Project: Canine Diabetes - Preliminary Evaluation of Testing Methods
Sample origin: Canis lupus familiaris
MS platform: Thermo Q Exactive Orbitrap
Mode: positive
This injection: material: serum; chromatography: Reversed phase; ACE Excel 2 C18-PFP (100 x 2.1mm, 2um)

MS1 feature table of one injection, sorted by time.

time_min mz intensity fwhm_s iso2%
15.65 92.503 3.3e5 3 -
15.65 85.076 4.3e5 1 -
15.66 89.008 4.2e5 3 -
15.67 91.008 3.8e5 1 -
15.67 70.991 2.1e5 4 -
15.67 85.076 9.1e5 1 -
15.67 113.070 4.6e5 1 -
15.67 371.100 3.4e5 3 25
15.67 128.118 2.6e5 1 -
15.67 140.082 2.3e5 2 -
15.67 103.086 2.2e5 2 -
15.67 126.103 2.1e5 2 -
15.67 81.520 2.6e5 5 -
15.68 554.175 1.0e6 3 36
15.68 559.130 2.8e5 3 -
15.68 519.138 2.5e5 3 38
15.68 690.561 1.6e5 29 -
15.68 91.008 3.3e5 3 -
15.69 336.277 2.8e5 25 -
15.69 345.282 1.9e5 21 -
15.70 85.076 5.7e5 1 -
15.70 113.070 2.1e5 1 -
15.71 111.053 2.3e5 2 -
15.72 70.991 1.7e5 1 -
15.73 85.076 4.1e5 1 -
15.74 385.166 1.9e5 2 36
15.74 329.247 8.6e5 2 -
15.74 85.076 7.7e5 1 -
15.74 92.503 3.3e5 6 -
15.74 81.520 2.3e5 1 -
15.74 113.070 1.7e5 1 -
15.75 91.008 3.2e5 2 -
15.75 70.991 2.1e5 1 -
15.76 89.507 6.5e5 5 -
15.76 89.008 4.5e5 4 -
15.78 89.507 5.6e5 2 -
15.78 92.503 3.1e5 4 -
15.78 113.070 5.0e5 1 -
15.78 103.086 3.3e5 1 -
15.78 128.118 2.1e5 1 -
15.78 140.082 2.1e5 1 -
15.78 126.103 1.7e5 4 -
15.78 87.092 1.6e5 1 -
15.78 111.054 1.6e5 4 -
15.78 689.558 3.7e5 30 -
15.78 270.278 2.6e5 3 -
15.79 367.188 2.9e5 3 -
15.80 422.289 3.8e5 3 -
15.80 81.520 2.3e5 1 -
15.81 405.262 2.4e5 3 -
15.81 427.244 3.4e5 2 -
15.81 127.112 4.4e5 3 -
15.82 85.076 8.0e5 1 -
15.82 91.008 4.0e5 3 -
15.82 400.341 3.6e5 6 -
15.84 89.008 4.6e5 4 -
15.85 85.076 7.1e5 1 -
15.85 92.503 3.1e5 2 -
15.85 113.070 2.9e5 1 -
15.86 70.991 1.9e5 2 -
15.86 89.008 4.0e5 1 -
15.86 109.023 3.8e5 10 -
15.88 85.076 9.8e5 1 -
15.88 89.008 4.3e5 1 -
15.88 113.070 2.2e5 1 -
15.88 256.915 1.9e5 90 -
15.88 81.520 2.5e5 5 -
15.90 85.076 5.5e5 1 -
15.90 91.008 3.9e5 6 -
15.90 89.008 4.1e5 1 -
15.91 81.520 2.6e5 1 -
15.91 809.586 7.2e5 133 -
15.91 113.070 3.1e5 1 -
15.92 352.177 6.7e5 3 -
15.92 354.172 2.5e5 3 -
15.93 89.008 4.3e5 2 -
15.94 91.008 3.8e5 2 -
15.94 81.520 2.3e5 2 -
15.95 85.076 8.9e5 1 -
15.95 89.008 4.6e5 3 -
15.95 126.102 1.8e5 2 -
15.95 110.990 3.1e5 22 -
15.95 113.070 2.9e5 1 -
15.95 128.118 1.9e5 1 -
15.97 370.354 3.6e5 125 -
15.97 305.247 7.3e5 2 -
15.97 452.239 3.1e5 53 -
15.97 361.166 3.8e5 3 35
15.98 89.507 6.1e5 4 -
15.98 70.991 2.1e5 6 -
15.99 85.076 1.1e6 1 -
15.99 90.504 4.5e5 141 -
15.99 128.118 2.9e5 1 -
15.99 103.086 2.1e5 2 -
15.99 126.102 2.0e5 1 -
15.99 369.350 1.1e6 124 -
15.99 81.520 2.5e5 4 -
16.00 92.503 3.2e5 11 -
16.00 256.263 1.1e6 3 -
16.00 89.008 4.5e5 1 -
